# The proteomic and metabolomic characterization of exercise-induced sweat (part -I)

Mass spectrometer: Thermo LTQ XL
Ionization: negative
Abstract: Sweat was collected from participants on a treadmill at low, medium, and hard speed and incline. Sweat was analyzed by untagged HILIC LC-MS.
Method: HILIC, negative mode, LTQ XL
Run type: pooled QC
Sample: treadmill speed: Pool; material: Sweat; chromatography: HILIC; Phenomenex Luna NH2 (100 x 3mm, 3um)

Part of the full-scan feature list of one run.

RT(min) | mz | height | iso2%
1.49 | 100.961 | 3.5e4 | -
1.50 | 187.042 | 2.7e5 | -
1.50 | 186.046 | 7.5e4 | -
1.50 | 102.957 | 4.1e4 | -
1.51 | 183.041 | 3.8e4 | -
1.52 | 135.030 | 5.1e5 | -
1.53 | 179.057 | 3.9e4 | -
1.53 | 183.041 | 4.1e4 | -
1.54 | 160.062 | 1.0e5 | -
1.56 | 117.020 | 3.9e4 | -
1.58 | 247.042 | 3.6e4 | -
1.66 | 263.080 | 6.7e4 | -
1.67 | 227.104 | 2.0e5 | -
1.67 | 129.056 | 3.4e4 | -
1.74 | 157.015 | 4.4e4 | -
1.74 | 175.025 | 3.4e5 | -
1.76 | 186.803 | 2.7e4 | -
1.77 | 100.961 | 4.0e4 | -
1.88 | 247.042 | 3.5e4 | -
1.88 | 190.072 | 2.3e4 | -
1.89 | 100.962 | 4.6e4 | -
1.89 | 186.799 | 3.6e4 | -
1.89 | 128.960 | 2.9e4 | -
1.94 | 247.042 | 3.5e4 | -
1.96 | 146.046 | 2.9e4 | -
1.97 | 128.036 | 3.2e4 | -
2.00 | 128.960 | 3.3e4 | -
2.00 | 187.042 | 3.1e4 | -
2.01 | 247.041 | 2.7e4 | -
2.04 | 145.015 | 8.1e4 | -
2.07 | 128.036 | 2.6e4 | -
2.08 | 105.020 | 5.4e4 | -
2.08 | 129.056 | 2.4e4 | -
2.12 | 257.071 | 2.6e4 | -
2.13 | 186.804 | 3.3e4 | -
2.14 | 247.042 | 2.8e4 | -
2.18 | 128.036 | 2.5e4 | -
2.19 | 128.960 | 3.4e4 | -
2.25 | 186.800 | 2.9e4 | -
2.25 | 247.041 | 2.6e4 | -
2.28 | 124.008 | 1.2e5 | -
2.31 | 128.035 | 2.8e4 | -
2.32 | 247.041 | 2.9e4 | -
2.33 | 128.960 | 2.6e4 | -
2.35 | 129.056 | 2.9e4 | -
2.39 | 100.961 | 4.5e4 | -
2.40 | 186.809 | 3.3e4 | -
2.42 | 257.070 | 2.9e4 | -
2.43 | 146.046 | 1.5e5 | -
2.44 | 128.036 | 2.8e4 | -
2.48 | 128.960 | 2.6e4 | -
2.52 | 247.040 | 2.9e4 | -
2.52 | 257.069 | 3.9e4 | -
2.55 | 199.073 | 3.4e4 | -
2.55 | 128.960 | 2.7e4 | -
2.62 | 167.022 | 1.0e5 | -
2.80 | 128.960 | 3.0e4 | -
2.83 | 129.056 | 2.4e4 | -
2.84 | 257.070 | 5.5e4 | -
2.84 | 193.054 | 2.5e4 | -
2.85 | 247.041 | 7.4e4 | -
2.86 | 249.038 | 2.8e4 | -
2.86 | 128.960 | 2.5e4 | -
2.88 | 186.818 | 3.0e4 | -
2.93 | 186.804 | 4.3e4 | -
2.94 | 279.060 | 9.3e4 | -
2.94 | 257.079 | 7.2e5 | -
2.95 | 130.040 | 1.1e5 | -
2.95 | 134.050 | 4.8e4 | -
2.96 | 196.023 | 8.7e4 | -
2.96 | 128.036 | 1.9e7 | -
2.96 | 174.041 | 6.5e5 | -
2.98 | 340.107 | 6.6e4 | -
3.00 | 100.961 | 4.8e4 | -
3.01 | 175.045 | 3.1e4 | -
3.03 | 164.013 | 9.1e4 | -
3.06 | 186.810 | 3.3e4 | -
3.08 | 249.039 | 3.1e4 | -
3.09 | 247.042 | 6.8e4 | -
3.09 | 129.056 | 2.0e4 | -
3.15 | 186.826 | 2.5e4 | -
3.19 | 128.961 | 2.6e4 | -
3.24 | 186.815 | 2.4e4 | -
3.25 | 186.803 | 2.6e4 | -
3.25 | 186.826 | 2.3e4 | -
3.32 | 128.960 | 3.9e4 | -
3.41 | 154.058 | 5.6e4 | -
3.41 | 129.056 | 2.4e4 | -
3.43 | 257.070 | 7.3e4 | -
3.46 | 247.042 | 4.8e4 | -
3.46 | 186.809 | 2.6e4 | -
3.48 | 193.054 | 3.9e4 | -
3.52 | 129.039 | 2.4e4 | -
3.55 | 186.799 | 3.2e4 | -
3.57 | 129.038 | 2.5e4 | -
3.68 | 100.961 | 4.4e4 | -
3.71 | 257.070 | 7.5e4 | -
3.71 | 193.054 | 3.9e4 | -
3.73 | 186.792 | 2.7e4 | -
3.78 | 106.041 | 2.3e5 | -
3.78 | 186.798 | 2.6e4 | -
3.80 | 137.036 | 4.0e4 | -
3.82 | 186.788 | 2.9e4 | -
3.85 | 137.036 | 3.4e4 | -
3.85 | 118.931 | 2.7e4 | -
3.89 | 129.963 | 9.4e4 | -
3.91 | 186.803 | 3.9e4 | -
3.93 | 296.883 | 1.4e5 | -
3.93 | 214.919 | 4.9e4 | -
3.94 | 380.843 | 4.5e4 | -
3.94 | 172.986 | 3.3e4 | -
3.95 | 137.036 | 2.7e4 | -
3.95 | 212.922 | 2.8e5 | -
3.95 | 298.881 | 3.2e4 | -
3.99 | 118.931 | 3.3e4 | -
3.99 | 172.986 | 3.2e4 | -
4.01 | 186.820 | 3.1e4 | -
4.01 | 128.960 | 4.3e6 | -
4.01 | 380.844 | 5.0e4 | -
4.02 | 130.958 | 2.9e5 | -
4.09 | 186.818 | 3.7e4 | -
4.12 | 118.931 | 3.6e4 | -
4.16 | 129.056 | 4.0e4 | -
4.19 | 118.932 | 2.3e4 | -
4.23 | 137.036 | 2.9e4 | -
4.25 | 186.804 | 2.8e4 | -
4.28 | 137.036 | 2.7e4 | -
4.28 | 264.029 | 2.5e4 | -
4.29 | 274.057 | 3.8e4 | -
4.29 | 274.055 | 4.1e4 | -
4.41 | 186.820 | 2.8e4 | -
4.64 | 520.911 | 9.8e4 | -
4.68 | 157.012 | 8.7e4 | -
4.69 | 102.957 | 4.5e4 | -
4.71 | 112.986 | 1.4e7 | -
4.71 | 180.973 | 1.8e6 | -
4.71 | 384.936 | 2.3e5 | -
4.72 | 248.961 | 1.1e6 | -
4.72 | 316.949 | 4.8e5 | -
4.72 | 114.990 | 1.3e5 | -
4.72 | 113.989 | 3.0e5 | -
4.72 | 452.923 | 1.7e5 | -
4.76 | 186.810 | 4.0e4 | -
4.78 | 102.957 | 4.4e4 | -
4.83 | 186.798 | 3.9e4 | -
5.00 | 128.960 | 1.2e5 | -
5.02 | 128.036 | 4.0e4 | -
5.09 | 114.990 | 2.8e4 | -
5.10 | 186.803 | 2.6e4 | -
5.11 | 128.036 | 2.5e4 | -
5.15 | 128.036 | 4.5e4 | -
5.23 | 186.813 | 3.1e4 | -
5.30 | 128.036 | 3.6e4 | -
5.36 | 128.036 | 4.5e4 | -
5.37 | 123.062 | 8.4e4 | -
5.48 | 118.051 | 1.9e5 | -
5.50 | 193.054 | 5.1e4 | -
5.51 | 257.070 | 7.9e4 | -
5.51 | 128.036 | 3.0e4 | -
5.55 | 186.810 | 3.2e4 | -
5.58 | 128.036 | 3.3e4 | -
5.61 | 129.056 | 2.2e4 | -
5.66 | 180.974 | 3.0e4 | -
5.79 | 231.061 | 5.9e4 | -
5.80 | 104.036 | 2.4e6 | -
5.80 | 172.023 | 1.5e5 | -
5.81 | 108.043 | 2.1e5 | -
5.81 | 105.039 | 7.7e4 | -
5.81 | 131.047 | 2.3e5 | -
5.82 | 150.041 | 4.3e4 | -
5.84 | 145.062 | 4.4e4 | -
5.86 | 186.806 | 3.0e4 | -
5.93 | 257.070 | 3.8e4 | -
5.94 | 186.814 | 3.4e4 | -
5.95 | 193.054 | 2.8e4 | -
5.96 | 128.036 | 3.6e4 | -
6.00 | 180.973 | 3.1e4 | -
6.02 | 186.807 | 4.0e4 | -
6.04 | 186.817 | 3.0e4 | -
6.08 | 123.062 | 3.7e4 | -
6.09 | 186.808 | 2.7e4 | -
6.09 | 108.043 | 2.6e4 | -
6.17 | 128.036 | 4.1e4 | -
6.17 | 135.031 | 5.1e4 | -
6.17 | 123.062 | 2.9e4 | -
6.24 | 186.804 | 3.3e4 | -
6.24 | 174.041 | 2.8e4 | -
6.25 | 129.056 | 2.5e4 | -
6.32 | 242.077 | 4.5e4 | -
6.33 | 123.062 | 2.9e4 | -
6.33 | 174.089 | 2.1e6 | -
6.33 | 131.083 | 1.8e5 | -
6.33 | 349.185 | 1.1e5 | -
6.33 | 220.094 | 1.1e5 | -
6.34 | 121.030 | 2.7e4 | -
6.41 | 175.073 | 4.1e4 | -
6.42 | 186.826 | 3.1e4 | -
6.46 | 191.021 | 8.7e4 | -
6.46 | 151.057 | 9.0e4 | -
6.47 | 152.060 | 1.6e6 | -
6.47 | 146.046 | 1.4e6 | -
6.47 | 128.036 | 1.2e5 | -
6.47 | 134.050 | 1.1e5 | -
6.52 | 118.051 | 5.9e4 | -
6.52 | 121.030 | 2.6e4 | -
6.52 | 155.066 | 8.3e4 | -
6.53 | 222.051 | 3.1e4 | -
6.54 | 154.063 | 1.3e6 | -
6.54 | 309.132 | 3.0e4 | -
6.55 | 163.074 | 4.5e5 | -
6.60 | 115.004 | 4.4e4 | -
6.61 | 136.038 | 3.1e4 | -
6.61 | 152.060 | 2.1e4 | -
6.61 | 132.031 | 1.6e6 | -
6.61 | 137.041 | 1.2e6 | -
6.65 | 128.036 | 5.0e4 | -
6.66 | 131.047 | 3.5e4 | -
6.66 | 161.057 | 6.0e4 | -
6.67 | 128.960 | 5.0e4 | -
6.69 | 135.030 | 4.5e4 | -
6.70 | 121.031 | 2.5e4 | -
6.71 | 129.057 | 2.2e4 | -
6.73 | 194.928 | 4.7e5 | -
6.74 | 123.062 | 2.3e4 | -
6.76 | 121.030 | 2.3e4 | -
6.77 | 191.020 | 4.2e4 | -
6.79 | 186.790 | 2.1e4 | -
6.80 | 129.057 | 2.5e4 | -
6.83 | 203.067 | 3.4e4 | -
6.83 | 128.036 | 3.7e4 | -
6.84 | 233.080 | 2.9e4 | -
6.88 | 163.074 | 2.2e4 | -
6.88 | 135.031 | 4.4e4 | -
6.94 | 118.051 | 5.0e4 | -
6.95 | 121.030 | 3.0e4 | -
7.02 | 186.795 | 2.9e4 | -
7.03 | 129.056 | 2.5e4 | -
7.05 | 128.036 | 2.2e4 | -
7.07 | 135.031 | 4.0e4 | -
7.08 | 129.056 | 3.2e4 | -
7.10 | 186.817 | 2.6e4 | -
7.11 | 121.030 | 3.1e4 | -
7.13 | 135.031 | 4.0e4 | -
7.16 | 186.813 | 2.8e4 | -
7.17 | 129.056 | 2.5e4 | -
7.19 | 118.051 | 4.3e4 | -
7.19 | 135.031 | 4.1e4 | -
7.22 | 173.105 | 5.9e5 | -
7.22 | 183.113 | 5.3e5 | -
7.22 | 219.110 | 2.3e5 | -
7.22 | 229.119 | 2.2e5 | -
7.23 | 129.056 | 2.5e4 | -
7.24 | 247.031 | 2.6e5 | -
7.28 | 121.030 | 2.3e4 | -
7.29 | 225.099 | 3.2e4 | -
7.34 | 118.051 | 3.5e4 | -
7.34 | 129.056 | 2.4e4 | -
7.36 | 241.095 | 4.0e4 | -
7.38 | 118.051 | 3.9e4 | -
7.39 | 129.056 | 2.2e4 | -
7.40 | 186.813 | 2.6e4 | -
7.40 | 121.030 | 3.0e4 | -
7.42 | 186.831 | 2.3e4 | -
7.44 | 154.063 | 3.3e4 | -
7.44 | 283.105 | 6.8e4 | -
7.44 | 135.030 | 3.9e4 | -
7.46 | 121.030 | 2.4e4 | -
7.46 | 166.016 | 1.9e4 | -
7.48 | 129.056 | 2.5e4 | -
7.50 | 186.816 | 2.1e4 | -
7.53 | 186.799 | 2.6e4 | -
7.55 | 211.084 | 4.7e4 | -
7.61 | 128.960 | 5.1e4 | -
7.63 | 135.030 | 3.9e4 | -
7.64 | 128.036 | 2.2e4 | -
7.66 | 129.056 | 3.3e4 | -
7.66 | 186.810 | 2.6e4 | -
7.68 | 118.052 | 2.9e4 | -
7.69 | 121.030 | 3.2e4 | -
7.75 | 118.051 | 2.5e4 | -
7.76 | 121.030 | 2.4e4 | -
7.77 | 129.056 | 2.4e4 | -
7.93 | 135.030 | 4.3e4 | -
7.93 | 129.056 | 2.3e4 | -
7.94 | 186.804 | 2.5e4 | -
7.95 | 121.030 | 2.1e4 | -
7.96 | 104.036 | 1.3e5 | -
7.96 | 118.051 | 3.7e4 | -
8.07 | 186.789 | 2.0e4 | -
8.08 | 121.030 | 2.7e4 | -
8.14 | 159.980 | 3.5e4 | -
8.15 | 160.977 | 4.0e4 | -
8.16 | 158.979 | 2.8e5 | -
8.16 | 186.794 | 2.5e4 | -
8.20 | 129.056 | 2.2e4 | -
8.20 | 135.030 | 3.9e4 | -
8.22 | 114.989 | 3.8e4 | -
8.27 | 121.030 | 3.2e4 | -
8.27 | 186.817 | 2.8e4 | -
8.34 | 186.808 | 2.7e4 | -
8.35 | 107.026 | 1.9e4 | -
8.41 | 109.041 | 2.4e4 | -
8.42 | 121.030 | 2.7e4 | -
8.42 | 107.045 | 2.6e4 | -
8.43 | 118.051 | 2.4e4 | -
8.50 | 121.030 | 2.9e4 | -
8.52 | 107.045 | 1.9e4 | -
8.53 | 109.041 | 2.0e4 | -
8.53 | 128.037 | 1.9e4 | -
8.55 | 186.825 | 2.4e4 | -
8.56 | 129.056 | 2.1e4 | -
8.60 | 121.030 | 3.3e4 | -
8.62 | 129.056 | 1.9e4 | -
8.72 | 109.041 | 2.4e4 | -
8.79 | 129.056 | 1.8e4 | -
8.82 | 186.805 | 3.4e4 | -
8.82 | 186.825 | 2.2e4 | -
8.84 | 129.056 | 2.0e4 | -
9.02 | 129.056 | 3.0e4 | -
9.02 | 118.052 | 2.1e4 | -
9.11 | 186.802 | 2.7e4 | -
9.26 | 107.045 | 1.8e4 | -
9.27 | 129.056 | 2.3e4 | -
9.27 | 121.030 | 4.4e4 | -
9.33 | 107.026 | 2.2e4 | -
9.43 | 121.030 | 3.1e4 | -
9.46 | 186.815 | 2.4e4 | -
9.46 | 128.036 | 1.8e4 | -
9.47 | 186.810 | 2.2e4 | -
9.48 | 107.045 | 1.9e4 | -
9.51 | 107.025 | 2.0e4 | -
9.51 | 166.016 | 1.6e4 | -
9.52 | 129.056 | 2.8e4 | -
9.53 | 136.052 | 2.5e4 | -
9.60 | 129.056 | 2.3e4 | -
9.60 | 136.052 | 2.4e4 | -
9.64 | 107.026 | 1.9e4 | -
9.70 | 121.030 | 3.4e4 | -
9.74 | 109.041 | 2.8e4 | -
9.74 | 107.045 | 2.3e4 | -
9.75 | 186.816 | 2.4e4 | -
9.76 | 129.056 | 3.1e4 | -
9.79 | 186.802 | 2.2e4 | -
9.87 | 136.052 | 1.5e4 | -
9.89 | 186.810 | 3.1e4 | -
9.93 | 109.041 | 2.8e4 | -
9.93 | 136.052 | 2.6e4 | -
9.95 | 107.025 | 3.1e4 | -
9.96 | 134.036 | 1.9e4 | -
9.97 | 135.030 | 3.4e4 | -
9.98 | 129.056 | 1.9e4 | -
10.04 | 136.052 | 2.5e4 | -
10.04 | 107.026 | 2.1e4 | -
10.05 | 134.037 | 1.9e4 | -
10.06 | 109.041 | 3.0e4 | -
10.11 | 107.026 | 2.9e4 | -
10.15 | 107.045 | 2.6e4 | -
10.20 | 107.025 | 2.3e4 | -
10.22 | 107.045 | 2.3e4 | -
10.23 | 121.030 | 3.7e4 | -
10.26 | 129.056 | 2.5e4 | -
10.27 | 107.026 | 3.5e4 | -
10.27 | 114.020 | 2.5e4 | -
10.30 | 134.037 | 4.1e4 | -
10.32 | 186.818 | 2.1e4 | -
10.33 | 135.030 | 3.8e4 | -
10.33 | 122.036 | 2.1e4 | -
10.34 | 107.026 | 2.0e4 | -
10.35 | 186.804 | 2.8e4 | -
10.36 | 107.045 | 2.2e4 | -
10.39 | 186.814 | 1.9e4 | -
10.42 | 186.803 | 2.5e4 | -
10.43 | 129.056 | 2.4e4 | -
10.48 | 135.030 | 2.7e4 | -
10.49 | 129.056 | 1.7e4 | -
10.50 | 145.052 | 2.1e4 | -
10.55 | 120.057 | 2.7e4 | -
10.56 | 136.052 | 3.9e4 | -
10.56 | 134.037 | 3.4e4 | -
10.56 | 111.020 | 2.1e4 | -
10.64 | 107.026 | 4.0e4 | -
10.65 | 114.020 | 2.1e4 | -
10.71 | 304.915 | 7.2e4 | -
10.71 | 135.030 | 3.3e4 | -
10.71 | 186.809 | 2.6e4 | -
10.71 | 122.037 | 1.6e4 | -
10.71 | 134.036 | 2.2e4 | -
10.72 | 178.950 | 4.0e4 | -
10.72 | 176.960 | 2.2e4 | -
10.73 | 146.962 | 7.7e4 | -
10.73 | 130.967 | 3.7e4 | -
10.75 | 174.957 | 1.6e6 | -
10.78 | 125.036 | 2.1e4 | -
10.81 | 114.020 | 2.0e4 | -
10.81 | 135.030 | 3.7e4 | -
10.84 | 145.053 | 1.9e4 | -
10.85 | 134.037 | 2.6e4 | -
10.86 | 114.020 | 2.7e4 | -
10.87 | 107.045 | 4.8e4 | -
10.87 | 104.036 | 2.6e4 | -
